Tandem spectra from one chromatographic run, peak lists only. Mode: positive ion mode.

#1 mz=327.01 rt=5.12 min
98.9850   100; 174.9928   55; 251.0011   21; 327.0080   2

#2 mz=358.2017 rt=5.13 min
135.0809   3; 161.0967   12; 191.1073   100; 192.1107   5; 330.9195   4; 358.2024   42

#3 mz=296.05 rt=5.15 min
59.0504   3; 85.0696   3; 88.0767   12; 159.0283   100; 160.0319   6; 184.0199   59;
240.0827   46; 250.9892   13; 255.1659   3; 269.0359   6

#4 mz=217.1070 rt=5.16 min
58.9204   1; 63.9289   1; 74.0973   2; 84.0923   1; 85.0652   1; 89.0606   6;
101.0602   2; 111.0448   19; 129.0554   9; 130.0323   3; 147.0656   3; 155.0711   28;
173.0815   42; 183.1020   2; 199.0972   7; 201.9983   2; 217.1066   100

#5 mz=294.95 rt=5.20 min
59.0504   3; 146.9882   2; 147.0571   1; 149.0249   2; 157.0504   11; 159.0282   51;
184.0197   13; 203.0916   5; 239.2793   1; 240.0834   6; 250.9888   5; 294.9527   100

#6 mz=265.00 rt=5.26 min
223.9776   48; 241.9882   100; 256.0039   36

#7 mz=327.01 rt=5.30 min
98.9850   100; 174.9928   58; 251.0010   23; 327.0089   3

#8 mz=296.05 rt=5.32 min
58.0474   3; 60.0313   3; 66.0353   3; 88.0765   18; 184.0199   100; 196.2064   4;
212.8734   4; 222.0723   4; 223.9162   4; 240.0829   48; 248.3028   4; 250.9877   33;
269.0364   20

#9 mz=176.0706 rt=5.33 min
118.0871   7; 130.0657   100; 131.0693   7; 149.0239   20; 176.0712   17

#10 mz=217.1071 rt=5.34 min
59.9510   1; 74.0974   2; 80.9753   2; 89.0605   8; 93.0710   2; 95.0877   2;
100.1292   1; 101.0604   3; 111.0449   25; 129.0553   12; 130.0325   3; 145.1054   2;
146.1123   4; 155.0709   28; 173.0814   49; 199.0967   6; 212.8730   2; 217.1067   100

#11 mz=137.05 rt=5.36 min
55.9913   1; 95.0858   1; 96.1329   2; 137.0463   100

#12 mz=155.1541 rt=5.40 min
58.0662   2; 73.0771   20; 85.0770   4; 95.0612   61; 96.0644   2; 109.1018   2;
126.1030   1; 131.9621   4; 132.9587   2; 149.9726   5; 150.9693   4; 155.1548   100

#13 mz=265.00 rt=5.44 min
223.9775   43; 241.9881   100; 256.0037   34

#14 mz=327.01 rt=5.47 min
98.9850   100; 174.9928   57; 251.0007   22; 327.0089   4

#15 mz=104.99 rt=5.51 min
55.9464   5; 58.0663   100; 62.9303   7; 88.0766   7; 89.0844   8; 97.0883   6

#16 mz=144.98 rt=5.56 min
62.9302   11; 103.9562   7; 118.0656   2; 121.9668   100; 144.9827   4

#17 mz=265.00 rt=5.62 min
223.9775   38; 241.9883   100; 256.0040   30

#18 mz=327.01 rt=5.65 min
98.9850   100; 174.9928   55; 251.0010   21; 327.0088   2

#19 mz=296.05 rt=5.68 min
59.0502   7; 87.0451   4; 88.0765   16; 184.0198   100; 212.8702   4; 240.0820   47;
241.9879   4; 250.9890   44; 269.0364   30; 269.8498   4

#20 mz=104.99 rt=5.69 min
58.0662   100; 62.9300   9; 73.8744   6; 87.9944   5; 88.0765   6; 89.0843   10

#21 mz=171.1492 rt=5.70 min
72.0454   24; 83.0866   5; 89.0718   49; 126.0917   2; 171.1498   100

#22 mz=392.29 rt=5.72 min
57.0710   10; 71.0866   22; 113.1334   3; 141.1139   4; 142.1177   2; 149.0239   100;
150.0273   17; 167.0345   28; 168.0385   5; 279.1605   4

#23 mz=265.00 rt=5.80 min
223.9777   43; 241.9883   100; 256.0040   36

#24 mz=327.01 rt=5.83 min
98.9850   100; 174.9928   58; 251.0009   22; 327.0090   5

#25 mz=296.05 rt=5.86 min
53.9467   3; 86.9585   4; 88.0767   18; 116.0027   4; 121.8832   5; 184.0199   100;
240.0830   54; 250.9881   41; 260.2078   4; 269.0348   34

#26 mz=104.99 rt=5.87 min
58.0663   100; 70.9830   5; 72.9561   5; 75.1082   5; 84.0471   6; 89.0843   12

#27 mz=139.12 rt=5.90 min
55.0300   1; 70.0410   7; 74.0975   7; 98.0357   6; 98.9763   6; 98.9851   5;
111.0815   1; 112.0630   6; 113.0466   27; 116.9867   8; 121.0293   1; 121.0401   3;
123.0309   5; 134.9974   7; 139.1235   100

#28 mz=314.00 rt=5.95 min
91.0551   100; 92.0584   14; 149.0239   52; 150.0271   6; 205.0860   6; 272.9706   44

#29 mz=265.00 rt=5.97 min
223.9777   47; 241.9883   100; 256.0041   32

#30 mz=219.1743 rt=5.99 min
75.9374   1; 85.0292   3; 183.1022   1; 201.1137   1; 201.9836   1; 203.1435   2;
205.1595   6; 219.1751   100

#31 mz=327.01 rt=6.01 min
98.9850   100; 174.9928   58; 251.0011   21; 327.0089   3

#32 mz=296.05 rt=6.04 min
59.0505   5; 88.0768   9; 184.0199   100; 240.0826   53; 250.9896   52; 269.0351   28;
290.8086   5

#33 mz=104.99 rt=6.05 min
58.0663   100; 62.9302   12

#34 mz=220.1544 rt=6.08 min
114.0922   2; 203.1447   1; 205.1594   6; 220.1553   100

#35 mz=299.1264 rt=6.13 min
57.0710   6; 130.9391   34; 153.0143   9; 187.0018   100; 243.0644   18

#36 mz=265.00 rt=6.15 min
223.9775   42; 241.9882   100; 256.0038   36

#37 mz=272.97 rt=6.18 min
51.9574   1; 100.0980   1; 203.0334   12; 245.9605   2; 272.9705   100

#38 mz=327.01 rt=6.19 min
98.9850   100; 174.9927   69; 251.0007   28; 327.0100   6

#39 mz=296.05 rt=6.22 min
56.8984   4; 59.0503   7; 68.0967   4; 88.0766   23; 184.0196   100; 240.0830   59;
250.9873   46; 269.0348   26

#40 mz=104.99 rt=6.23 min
58.0662   100; 60.0821   14; 62.9299   7; 89.0840   20

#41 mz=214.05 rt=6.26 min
58.9209   3; 74.0974   16; 88.0765   21; 115.0773   2; 172.9878   3; 214.0482   100

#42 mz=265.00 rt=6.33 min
196.9665   2; 223.9775   48; 237.9938   2; 241.9881   100; 256.0040   37

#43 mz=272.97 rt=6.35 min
86.0972   2; 203.0334   13; 212.0699   2; 229.0964   4; 272.9706   100

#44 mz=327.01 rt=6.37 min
98.9850   100; 174.9928   55; 251.0008   20; 327.0085   4

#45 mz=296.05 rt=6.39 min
57.0710   3; 58.9504   4; 59.0502   6; 63.0117   4; 88.0765   21; 184.0199   100;
223.9773   4; 233.1012   4; 240.0826   47; 250.9887   33; 269.0350   22

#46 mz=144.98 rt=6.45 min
62.9301   11; 103.9563   8; 118.0658   2; 121.9668   100; 128.0501   3; 144.9827   5

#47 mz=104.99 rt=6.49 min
58.0662   100; 60.0821   8; 62.9302   9

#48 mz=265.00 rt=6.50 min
223.9775   39; 241.9881   100; 256.0040   33

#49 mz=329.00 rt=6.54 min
98.9850   100; 174.9927   37; 176.9896   18; 251.0010   7; 252.9978   14

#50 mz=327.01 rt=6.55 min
98.9849   100; 174.9927   72; 251.0008   27; 327.0085   4

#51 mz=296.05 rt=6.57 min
59.0502   7; 86.9791   5; 88.0766   24; 176.8087   4; 184.0197   100; 240.0826   61;
241.9889   5; 250.9883   43; 254.8911   5; 269.0360   23

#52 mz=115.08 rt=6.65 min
55.0553   81; 56.0587   3; 58.0662   25; 59.0502   3; 59.0614   3; 69.0708   6;
70.0661   18; 72.0817   3; 73.0658   100; 79.0552   4; 83.0502   11; 88.0765   32;
96.0816   5; 97.0768   3; 115.0760   62

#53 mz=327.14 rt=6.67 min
59.0615   100; 60.0566   4; 98.9849   29; 137.0461   4; 174.9927   20; 251.0006   8

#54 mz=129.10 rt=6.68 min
59.0615   3; 70.0410   10; 70.0661   6; 87.0674   100; 88.0765   8; 111.0924   4;
129.1027   31

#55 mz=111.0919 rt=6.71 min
55.0553   2; 69.0709   2; 70.0412   3; 70.0661   12; 94.0659   1; 95.0612   24;
96.0691   1; 111.0924   100

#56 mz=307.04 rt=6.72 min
73.0658   3; 88.0767   6; 90.9900   2; 100.0571   2; 104.8915   2; 132.9444   3;
175.0020   32; 181.0249   3; 186.8177   2; 219.1751   100; 220.1790   25

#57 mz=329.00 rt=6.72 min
59.0615   67; 60.0565   25; 60.0647   11; 98.9849   100; 174.9926   49; 175.9973   3;
176.9897   20; 251.0011   7; 252.9975   20

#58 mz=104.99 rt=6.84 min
58.0662   89; 60.0818   100; 75.9077   8; 88.0769   14; 89.0846   9

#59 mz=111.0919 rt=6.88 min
69.0709   2; 70.0410   2; 70.0661   12; 95.0612   36; 111.0924   100

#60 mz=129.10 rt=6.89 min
59.0614   2; 70.0410   12; 70.0662   7; 87.0674   100; 88.0708   2; 88.0765   9;
111.0924   4; 112.0764   3; 129.1028   27

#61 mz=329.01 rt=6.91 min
59.0615   21; 60.0566   11; 60.0648   4; 98.9850   100; 104.9932   4; 174.9927   42;
176.9899   20; 247.0042   4; 251.0013   8; 252.9975   17; 329.0053   4

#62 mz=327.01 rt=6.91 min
59.0615   100; 60.0567   2; 98.9850   40; 137.0462   4; 174.9928   29; 251.0010   11

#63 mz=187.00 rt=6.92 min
83.0864   7; 88.0225   53; 104.9930   100; 105.0488   3; 142.0689   4

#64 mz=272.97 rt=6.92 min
53.9106   5; 73.0721   6; 107.9675   9; 185.0483   6; 203.0332   66; 212.0694   10;
272.9704   100

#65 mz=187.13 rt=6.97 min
83.0865   4; 88.0224   35; 104.9931   100; 105.9963   2; 142.0690   2; 187.1269   48

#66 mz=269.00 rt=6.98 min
104.9930   70; 137.0463   100; 138.0505   3; 186.9960   32; 227.9263   2; 229.9248   3

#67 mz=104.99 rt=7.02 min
58.0662   100; 60.0818   9; 70.0661   9; 88.0761   24

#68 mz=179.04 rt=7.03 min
88.0224   9; 120.9828   5; 138.9931   100; 162.0094   3

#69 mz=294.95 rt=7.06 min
50.0681   2; 59.0616   2; 74.0491   2; 88.0768   3; 111.1086   2; 141.0542   2;
157.0501   11; 157.8428   2; 184.0201   18; 203.0900   3; 240.0827   13; 294.9523   100

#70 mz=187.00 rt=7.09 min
83.0865   3; 88.0224   25; 104.9930   100

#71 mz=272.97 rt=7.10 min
104.9930   19; 107.9674   23; 125.8630   3; 186.9951   8; 203.0324   32; 217.9638   4;
272.9707   100

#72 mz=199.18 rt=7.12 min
69.0708   4; 74.0974   47; 98.9760   5; 100.0765   13; 111.1174   5; 113.9854   2;
116.9727   15; 116.9860   6; 131.9959   13; 134.9971   5; 152.9695   4; 157.9752   34;
158.0127   2; 175.9622   3; 175.9858   100; 176.9876   4; 199.1812   46

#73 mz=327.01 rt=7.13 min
59.0614   4; 98.9849   100; 174.9927   67; 251.0009   30; 327.0089   4

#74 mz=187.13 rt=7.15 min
83.0865   3; 88.0224   25; 104.9930   100; 105.9966   2; 187.1269   34

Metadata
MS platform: Q Exactive
Study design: A spectral library of chemical standards of compounds identified in root exudates of Avena barbata.
Preparation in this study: Chemical standards dissolved in methanol, 2 µl injection, positive mode MS/MS on Q Exactive.
Sample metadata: extract: methanol; run type: standard; method: positive mode MS/MS, Q Exactive, 2 µl injection; material: chemical standards of root exudate compounds
Study: Library of exudate compounds
MassIVE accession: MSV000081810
